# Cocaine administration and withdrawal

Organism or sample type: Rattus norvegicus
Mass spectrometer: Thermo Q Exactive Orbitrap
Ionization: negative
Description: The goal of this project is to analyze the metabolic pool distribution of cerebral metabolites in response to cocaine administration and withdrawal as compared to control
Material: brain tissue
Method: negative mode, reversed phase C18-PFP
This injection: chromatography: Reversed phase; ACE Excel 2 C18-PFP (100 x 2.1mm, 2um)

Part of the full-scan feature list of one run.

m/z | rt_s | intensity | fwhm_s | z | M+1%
523.6 | 316 | 6.2e3 | 4 | - | -
654.5 | 316 | 5.7e3 | 2 | - | -
392.5 | 316 | 3.1e4 | 4 | - | -
961.9 | 316 | 2.3e4 | 2 | 1 | 56
429.4 | 316 | 2.3e4 | 2 | 1 | 44
884.2 | 316 | 2.0e4 | 2 | 1 | 57
271.3 | 316 | 1.9e4 | 3 | - | -
387.4 | 316 | 1.7e4 | 4 | - | -
442.7 | 316 | 1.7e4 | 3 | - | -
230.2 | 316 | 1.4e4 | 2 | - | -
231.2 | 316 | 1.2e4 | 3 | - | -
992.7 | 316 | 1.1e4 | 7 | - | -
603.5 | 316 | 1.0e4 | 3 | - | -
909.4 | 316 | 5.9e3 | 2 | - | -
815.5 | 316 | 5.9e3 | 2 | - | -
359.3 | 316 | 3.7e4 | 2 | - | -
849.4 | 316 | 3.6e4 | 4 | - | -
629.9 | 316 | 3.5e4 | 2 | - | -
309.3 | 316 | 3.2e4 | 2 | - | -
135.0 | 316 | 2.6e4 | 3 | - | -
916.8 | 316 | 2.1e4 | 2 | - | -
689.4 | 316 | 2.1e4 | 2 | - | -
929.9 | 316 | 1.9e4 | 2 | 1 | 54
481.2 | 316 | 1.8e4 | 2 | - | -
638.1 | 316 | 1.7e4 | 4 | - | -
672.7 | 316 | 1.4e4 | 2 | - | -
695.5 | 316 | 1.3e4 | 2 | - | -
714.9 | 316 | 1.3e4 | 2 | - | -
966.1 | 316 | 1.2e4 | 2 | - | -
424.4 | 316 | 1.2e4 | 4 | - | -
453.4 | 316 | 1.1e4 | 3 | - | -
670.6 | 316 | 1.1e4 | 3 | - | -
854.6 | 316 | 9.8e3 | 3 | - | -
986.5 | 316 | 9.7e3 | 4 | - | -
220.4 | 316 | 9.7e3 | 2 | - | -
197.1 | 316 | 8.9e3 | 3 | - | -
368.5 | 316 | 8.4e3 | 4 | - | -
704.3 | 316 | 6.8e3 | 5 | - | -
416.2 | 317 | 4.1e4 | 5 | - | -
383.2 | 317 | 2.9e4 | 2 | - | -
596.5 | 317 | 2.5e4 | 3 | - | -
822.4 | 317 | 2.0e4 | 2 | - | -
351.3 | 317 | 2.0e4 | 2 | - | -
687.0 | 317 | 1.8e4 | 5 | - | -
328.0 | 317 | 1.7e4 | 3 | - | -
425.3 | 317 | 1.7e4 | 4 | - | -
822.8 | 317 | 1.6e4 | 5 | 1 | 74
956.3 | 317 | 1.6e4 | 3 | - | -
492.2 | 317 | 1.4e4 | 3 | - | -
367.2 | 317 | 1.4e4 | 2 | - | -
826.5 | 317 | 1.3e4 | 3 | - | -
953.3 | 317 | 1.3e4 | 5 | - | -
410.3 | 317 | 1.2e4 | 4 | - | -
443.4 | 317 | 1.1e4 | 6 | - | -
661.8 | 317 | 1.1e4 | 4 | - | -
727.7 | 317 | 1.1e4 | 5 | - | -
933.9 | 317 | 1.1e4 | 2 | - | -
478.3 | 317 | 1.1e4 | 3 | - | -
906.7 | 317 | 8.6e3 | 3 | - | -
722.6 | 317 | 8.6e3 | 4 | - | -
589.3 | 317 | 8.2e3 | 5 | - | -
579.1 | 317 | 7.9e3 | 4 | - | -
187.2 | 317 | 7.9e3 | 8 | - | -
287.3 | 317 | 4.1e4 | 2 | - | -
542.3 | 317 | 4.1e4 | 2 | - | -
861.8 | 317 | 3.5e4 | 3 | - | -
952.0 | 317 | 3.2e4 | 6 | - | -
810.8 | 317 | 3.0e4 | 2 | - | -
395.6 | 317 | 2.9e4 | 4 | - | -
645.0 | 317 | 2.6e4 | 3 | - | -
389.2 | 317 | 2.5e4 | 2 | - | -
958.2 | 317 | 2.4e4 | 2 | - | -
824.5 | 317 | 2.1e4 | 7 | - | -
728.8 | 317 | 2.0e4 | 5 | - | -
642.9 | 317 | 1.9e4 | 2 | - | -
661.3 | 317 | 1.9e4 | 4 | - | -
674.0 | 317 | 1.8e4 | 2 | - | -
644.0 | 317 | 1.6e4 | 3 | - | -
113.0 | 317 | 1.6e4 | 23 | - | -
880.3 | 317 | 1.6e4 | 3 | - | -
169.1 | 317 | 1.4e4 | 3 | - | -
510.4 | 317 | 1.4e4 | 4 | 1 | 48
493.2 | 317 | 1.3e4 | 2 | - | -
475.2 | 317 | 1.3e4 | 3 | - | -
968.7 | 317 | 1.3e4 | 3 | - | -
790.5 | 317 | 1.0e4 | 4 | - | -
690.8 | 317 | 8.5e3 | 4 | - | -
974.3 | 317 | 8.4e3 | 6 | - | -
242.5 | 317 | 8.0e3 | 3 | - | -
270.2 | 317 | 6.9e3 | 2 | - | -
806.6 | 317 | 6.6e3 | 2 | - | -
266.8 | 317 | 6.6e3 | 2 | - | -
847.9 | 317 | 3.7e4 | 6 | - | -
284.3 | 317 | 3.6e4 | 3 | - | -
512.5 | 317 | 2.1e4 | 2 | - | -
393.3 | 317 | 1.9e4 | 4 | - | -
809.6 | 317 | 1.8e4 | 7 | - | -
640.2 | 317 | 1.7e4 | 2 | - | -
642.1 | 317 | 1.7e4 | 2 | - | -
486.1 | 317 | 1.5e4 | 2 | - | -
456.3 | 317 | 1.4e4 | 4 | - | -
499.1 | 317 | 1.1e4 | 4 | - | -
394.1 | 317 | 1.1e4 | 6 | - | -
627.3 | 317 | 1.0e4 | 2 | - | -
942.3 | 317 | 7.0e3 | 3 | - | -
535.3 | 317 | 6.4e3 | 5 | - | -
447.4 | 318 | 3.2e4 | 3 | - | -
390.8 | 318 | 3.2e4 | 4 | - | -
470.2 | 318 | 3.2e4 | 3 | - | -
414.8 | 318 | 2.7e4 | 3 | - | -
682.2 | 318 | 2.5e4 | 4 | - | -
615.3 | 318 | 2.1e4 | 3 | - | -
669.6 | 318 | 1.9e4 | 4 | - | -
427.4 | 318 | 1.9e4 | 3 | - | -
292.3 | 318 | 1.9e4 | 3 | - | -
406.2 | 318 | 1.5e4 | 3 | - | -
914.1 | 318 | 1.3e4 | 2 | - | -
381.3 | 318 | 1.2e4 | 2 | - | -
489.3 | 318 | 1.2e4 | 5 | - | -
469.2 | 318 | 1.1e4 | 5 | - | -
540.3 | 318 | 1.1e4 | 4 | - | -
750.7 | 318 | 8.3e3 | 4 | - | -
509.4 | 318 | 8.0e3 | 2 | - | -
448.5 | 318 | 4.1e4 | 2 | - | -
445.6 | 318 | 3.8e4 | 4 | - | -
450.5 | 318 | 3.2e4 | 3 | 1 | 42
417.2 | 318 | 3.2e4 | 2 | - | -
529.3 | 318 | 3.0e4 | 2 | - | -
478.7 | 318 | 2.9e4 | 1 | - | -
404.8 | 318 | 2.6e4 | 3 | - | -
850.4 | 318 | 2.1e4 | 4 | - | -
957.2 | 318 | 1.6e4 | 2 | - | -
586.4 | 318 | 1.3e4 | 2 | - | -
484.2 | 318 | 8.2e3 | 3 | - | -
939.0 | 319 | 4.0e4 | 2 | - | -
446.6 | 319 | 3.8e4 | 1 | - | -
711.3 | 319 | 3.5e4 | 1 | - | -
337.4 | 319 | 2.5e4 | 4 | - | -
760.5 | 319 | 2.4e4 | 3 | 1 | 44
826.8 | 319 | 2.4e4 | 5 | - | -
307.2 | 319 | 2.1e4 | 1 | - | -
637.3 | 319 | 2.1e4 | 4 | - | -
891.1 | 319 | 2.0e4 | 3 | - | -
449.4 | 319 | 2.0e4 | 2 | - | -
517.6 | 319 | 1.9e4 | 3 | - | -
369.3 | 319 | 1.7e4 | 5 | - | -
719.5 | 319 | 1.6e4 | 5 | - | -
795.4 | 319 | 1.5e4 | 2 | - | -
560.5 | 319 | 1.3e4 | 5 | - | -
931.2 | 319 | 1.3e4 | 2 | - | -
784.8 | 319 | 1.2e4 | 2 | - | -
343.3 | 319 | 9.6e3 | 5 | - | -
523.1 | 319 | 8.8e3 | 2 | - | -
677.4 | 319 | 3.6e4 | 3 | 1 | 44
810.5 | 319 | 3.4e4 | 6 | - | -
391.3 | 319 | 3.3e4 | 2 | - | -
629.1 | 319 | 3.0e4 | 1 | - | -
552.4 | 319 | 2.4e4 | 3 | - | -
707.0 | 319 | 2.1e4 | 4 | - | -
257.3 | 319 | 1.8e4 | 3 | - | -
521.9 | 319 | 1.2e4 | 3 | - | -
173.0 | 319 | 8.3e3 | 3 | - | -
655.6 | 319 | 3.8e4 | 2 | - | -
659.0 | 319 | 3.7e4 | 2 | - | -
915.2 | 319 | 3.5e4 | 3 | 1 | 69
846.3 | 319 | 2.9e4 | 2 | - | -
199.1 | 319 | 2.5e4 | 2 | - | -
423.3 | 319 | 2.2e4 | 4 | - | -
361.2 | 319 | 2.2e4 | 2 | - | -
501.3 | 319 | 2.0e4 | 2 | - | -
360.3 | 319 | 2.0e4 | 7 | - | -
319.5 | 319 | 1.9e4 | 2 | - | -
789.6 | 319 | 1.1e4 | 3 | - | -
781.1 | 319 | 7.7e3 | 2 | - | -
165.1 | 319 | 7.0e3 | 2 | - | -
636.0 | 320 | 4.0e4 | 2 | - | -
337.0 | 320 | 3.5e4 | 2 | - | -
481.7 | 320 | 3.3e4 | 2 | - | -
660.2 | 320 | 2.9e4 | 4 | - | -
643.3 | 320 | 1.9e4 | 3 | - | -
706.1 | 320 | 1.6e4 | 5 | - | -
561.5 | 320 | 1.5e4 | 4 | - | -
693.3 | 320 | 7.9e3 | 3 | - | -
699.2 | 320 | 4.0e4 | 4 | 1 | 57
701.1 | 320 | 4.0e4 | 3 | - | -
759.7 | 320 | 3.5e4 | 4 | - | -
945.0 | 320 | 3.4e4 | 3 | 1 | 85
352.1 | 320 | 3.1e4 | 2 | - | -
412.4 | 320 | 2.8e4 | 2 | - | -
528.2 | 320 | 2.6e4 | 2 | - | -
386.5 | 320 | 2.5e4 | 3 | - | -
129.0 | 320 | 1.7e4 | 3 | - | -
624.2 | 320 | 1.5e4 | 6 | - | -
89.0 | 321 | 3.8e4 | 3 | - | -
289.3 | 321 | 3.3e4 | 4 | - | -
879.6 | 321 | 2.6e4 | 3 | - | -
668.7 | 321 | 2.5e4 | 3 | - | -
519.5 | 321 | 2.5e4 | 10 | - | -
143.1 | 321 | 2.1e4 | 4 | - | -
357.4 | 321 | 2.1e4 | 2 | - | -
663.5 | 321 | 2.1e4 | 3 | - | -
978.6 | 321 | 1.7e4 | 3 | - | -
758.3 | 321 | 1.7e4 | 9 | - | -
480.3 | 321 | 1.5e4 | 5 | - | -
790.8 | 321 | 1.5e4 | 2 | - | -
307.5 | 321 | 3.7e4 | 1 | - | -
341.0 | 321 | 3.7e4 | 4 | - | -
811.8 | 321 | 2.9e4 | 2 | - | -
903.2 | 321 | 2.4e4 | 4 | - | -
944.4 | 321 | 1.8e4 | 4 | - | -
957.2 | 321 | 1.8e4 | 3 | - | -
837.4 | 321 | 1.7e4 | 2 | - | -
573.2 | 321 | 1.0e4 | 3 | - | -
689.1 | 321 | 1.0e4 | 3 | - | -
770.5 | 321 | 6.8e3 | 2 | - | -
622.4 | 321 | 3.1e4 | 2 | - | -
271.3 | 321 | 2.6e4 | 2 | - | -
638.7 | 321 | 2.6e4 | 3 | - | -
389.2 | 321 | 2.5e4 | 3 | - | -
831.9 | 321 | 2.1e4 | 10 | - | -
294.1 | 321 | 1.8e4 | 4 | - | -
922.3 | 321 | 1.8e4 | 3 | - | -
471.4 | 321 | 1.3e4 | 4 | - | -
920.1 | 321 | 1.2e4 | 5 | - | -
716.7 | 321 | 5.7e3 | 2 | - | -
617.4 | 322 | 3.4e4 | 1 | - | -
433.4 | 322 | 2.6e4 | 1 | - | -
717.5 | 322 | 1.8e4 | 3 | - | -
101.1 | 322 | 1.6e4 | 3 | - | -
399.1 | 322 | 2.7e4 | 2 | - | -
654.4 | 322 | 2.3e4 | 1 | - | -
455.2 | 322 | 2.2e4 | 3 | - | -
901.3 | 322 | 1.6e4 | 2 | - | -
220.3 | 322 | 1.3e4 | 3 | - | -
462.5 | 322 | 9.1e3 | 2 | - | -
726.6 | 322 | 4.1e4 | 4 | - | -
860.5 | 322 | 3.7e4 | 5 | - | -
448.4 | 322 | 2.9e4 | 3 | - | -
923.4 | 322 | 2.2e4 | 3 | - | -
827.7 | 322 | 1.3e4 | 10 | - | -
353.6 | 322 | 1.0e4 | 2 | - | -
854.1 | 322 | 1.0e4 | 3 | - | -
685.6 | 322 | 9.5e3 | 3 | - | -
159.0 | 322 | 7.6e3 | 4 | - | -
521.3 | 323 | 3.6e4 | 4 | - | -
639.3 | 323 | 2.8e4 | 6 | - | -
810.8 | 323 | 2.8e4 | 3 | - | -
649.7 | 323 | 2.5e4 | 5 | - | -
633.8 | 323 | 2.5e4 | 9 | - | -
363.1 | 323 | 2.4e4 | 3 | - | -
605.1 | 323 | 2.4e4 | 3 | - | -
812.7 | 323 | 2.4e4 | 2 | - | -
479.4 | 323 | 1.9e4 | 2 | - | -
966.2 | 323 | 1.9e4 | 4 | - | -
412.0 | 323 | 1.7e4 | 3 | - | -
702.6 | 323 | 1.2e4 | 3 | - | -
403.3 | 323 | 4.0e4 | 3 | - | -
725.7 | 323 | 4.0e4 | 2 | - | -
561.6 | 323 | 3.6e4 | 2 | - | -
913.9 | 323 | 3.4e4 | 2 | - | -
924.8 | 323 | 3.3e4 | 3 | - | -
638.4 | 323 | 2.9e4 | 2 | - | -
532.6 | 323 | 2.8e4 | 2 | - | -
685.1 | 323 | 2.7e4 | 2 | - | -
760.7 | 323 | 2.5e4 | 4 | - | -
850.9 | 323 | 2.0e4 | 3 | - | -
460.7 | 323 | 2.0e4 | 7 | - | -
407.2 | 323 | 2.0e4 | 2 | - | -
722.7 | 323 | 1.9e4 | 2 | - | -
477.2 | 323 | 1.9e4 | 1 | - | -
712.7 | 323 | 1.7e4 | 3 | - | -
748.5 | 323 | 1.5e4 | 2 | - | -
361.0 | 323 | 1.4e4 | 3 | - | -
515.2 | 323 | 1.4e4 | 2 | - | -
225.3 | 323 | 1.4e4 | 3 | - | -
690.8 | 323 | 1.3e4 | 4 | - | -
219.3 | 323 | 1.3e4 | 3 | - | -
371.1 | 323 | 1.2e4 | 2 | - | -
637.0 | 323 | 1.1e4 | 3 | - | -
730.6 | 323 | 9.2e3 | 3 | - | -
403.5 | 324 | 3.2e4 | 5 | - | -
862.6 | 324 | 2.9e4 | 4 | - | -
580.3 | 324 | 2.6e4 | 5 | - | -
943.3 | 324 | 2.5e4 | 3 | - | -
732.5 | 324 | 1.8e4 | 3 | - | -
693.5 | 324 | 1.7e4 | 2 | - | -
95.1 | 324 | 1.7e4 | 3 | - | -
129.0 | 324 | 1.3e4 | 5 | - | -
666.6 | 324 | 1.3e4 | 5 | - | -
680.5 | 324 | 9.9e3 | 3 | - | -
173.1 | 324 | 8.8e3 | 4 | - | -
497.4 | 324 | 3.7e4 | 2 | - | -
861.1 | 324 | 2.3e4 | 3 | - | -
546.3 | 324 | 2.0e4 | 3 | - | -
389.0 | 324 | 1.6e4 | 3 | - | -
625.4 | 324 | 1.5e4 | 3 | - | -
553.5 | 324 | 1.4e4 | 2 | - | -
566.1 | 324 | 7.9e3 | 1 | - | -
898.8 | 324 | 2.3e4 | 2 | - | -
157.3 | 324 | 2.1e4 | 2 | - | -
183.1 | 324 | 2.1e4 | 1 | - | -
782.6 | 324 | 1.6e4 | 6 | - | -
484.6 | 324 | 1.6e4 | 2 | - | -
594.5 | 324 | 1.6e4 | 2 | - | -
516.4 | 324 | 1.4e4 | 2 | - | -
728.0 | 325 | 3.6e4 | 5 | - | -
926.6 | 325 | 2.8e4 | 2 | - | -
377.1 | 325 | 1.9e4 | 2 | - | -
395.3 | 325 | 1.3e4 | 3 | - | -
337.4 | 325 | 7.2e3 | 1 | - | -
381.3 | 325 | 4.1e4 | 1 | - | -
822.3 | 325 | 3.0e4 | 3 | - | -
229.2 | 325 | 2.6e4 | 3 | - | -
427.2 | 325 | 2.0e4 | 3 | - | -
479.6 | 325 | 1.9e4 | 2 | - | -
635.7 | 326 | 3.9e4 | 3 | - | -
878.6 | 326 | 3.4e4 | 5 | - | -
284.4 | 326 | 3.4e4 | 2 | - | -
895.2 | 326 | 3.1e4 | 4 | - | -
836.5 | 326 | 3.0e4 | 2 | - | -
718.6 | 326 | 2.9e4 | 4 | - | -
848.5 | 326 | 2.9e4 | 3 | - | -
359.4 | 326 | 2.5e4 | 3 | - | -
700.4 | 326 | 2.5e4 | 6 | - | -
914.6 | 326 | 2.3e4 | 3 | - | -
717.8 | 326 | 2.3e4 | 2 | - | -
918.3 | 326 | 2.3e4 | 5 | - | -
727.6 | 326 | 2.3e4 | 3 | - | -
664.9 | 326 | 2.2e4 | 3 | - | -
171.2 | 326 | 2.0e4 | 6 | - | -
407.2 | 326 | 2.0e4 | 2 | - | -
676.2 | 326 | 1.3e4 | 1 | - | -
242.3 | 326 | 1.0e4 | 2 | - | -
354.2 | 326 | 9.5e3 | 3 | - | -
343.3 | 326 | 9.0e3 | 2 | - | -
101.1 | 326 | 3.3e4 | 2 | - | -
603.0 | 326 | 3.2e4 | 5 | - | -
612.1 | 326 | 2.7e4 | 2 | - | -
435.3 | 326 | 2.5e4 | 2 | - | -
591.7 | 326 | 2.3e4 | 2 | - | -
851.6 | 326 | 2.2e4 | 2 | - | -
295.5 | 326 | 2.1e4 | 2 | - | -
816.5 | 326 | 2.0e4 | 4 | - | -
930.4 | 326 | 2.0e4 | 2 | - | -
672.7 | 326 | 2.8e4 | 2 | 1 | 67
406.3 | 326 | 2.6e4 | 2 | - | -
684.3 | 326 | 2.1e4 | 2 | - | -
799.0 | 326 | 2.0e4 | 4 | - | -
421.3 | 326 | 1.7e4 | 2 | - | -
854.7 | 326 | 1.7e4 | 2 | - | -
772.5 | 326 | 1.6e4 | 5 | - | -
187.3 | 326 | 1.4e4 | 3 | - | -
390.2 | 326 | 7.2e3 | 3 | - | -
774.9 | 327 | 3.6e4 | 2 | - | -
915.4 | 327 | 2.6e4 | 3 | - | -
899.4 | 327 | 2.2e4 | 2 | - | -
896.5 | 327 | 2.1e4 | 7 | - | -
731.4 | 327 | 2.0e4 | 4 | - | -
936.2 | 327 | 1.6e4 | 2 | - | -
804.6 | 327 | 2.5e4 | 4 | - | -
548.7 | 327 | 2.3e4 | 2 | - | -
931.6 | 327 | 1.8e4 | 4 | - | -
751.3 | 327 | 1.7e4 | 3 | - | -
602.3 | 327 | 1.6e4 | 6 | - | -
665.6 | 327 | 9.9e3 | 5 | - | -
453.5 | 327 | 9.6e3 | 3 | - | -
671.6 | 327 | 8.9e3 | 2 | - | -
892.7 | 327 | 3.6e4 | 4 | 1 | 55
557.0 | 327 | 3.0e4 | 2 | - | -
481.4 | 327 | 2.8e4 | 3 | - | -
394.3 | 327 | 2.6e4 | 2 | - | -
184.1 | 328 | 4.1e4 | 4 | - | -
213.3 | 328 | 3.7e4 | 2 | - | -
476.4 | 328 | 3.6e4 | 3 | - | -
376.4 | 328 | 3.6e4 | 3 | - | -
549.0 | 328 | 3.1e4 | 2 | - | -
115.0 | 328 | 3.0e4 | 4 | - | -
631.7 | 328 | 2.5e4 | 2 | - | -
322.4 | 328 | 2.5e4 | 2 | - | -
105.1 | 328 | 2.2e4 | 3 | - | -
403.5 | 328 | 3.4e4 | 2 | - | -
898.0 | 328 | 3.3e4 | 5 | - | -
688.3 | 328 | 3.1e4 | 2 | - | -
447.4 | 328 | 2.2e4 | 2 | - | -
687.6 | 328 | 2.2e4 | 4 | - | -
923.5 | 328 | 2.1e4 | 3 | - | -
185.1 | 328 | 2.1e4 | 3 | - | -
906.1 | 328 | 2.1e4 | 4 | - | -
806.5 | 328 | 2.1e4 | 3 | - | -
121.0 | 328 | 1.9e4 | 4 | - | -
361.3 | 328 | 1.6e4 | 5 | - | -
369.3 | 328 | 1.4e4 | 9 | - | -
519.6 | 328 | 1.4e4 | 2 | - | -
374.0 | 328 | 1.3e4 | 3 | - | -
181.2 | 328 | 1.3e4 | 4 | - | -
455.4 | 328 | 1.0e4 | 3 | - | -
789.7 | 329 | 4.0e4 | 2 | - | -
761.4 | 329 | 3.8e4 | 2 | - | -
939.7 | 329 | 2.4e4 | 2 | - | -
979.0 | 329 | 2.3e4 | 4 | - | -
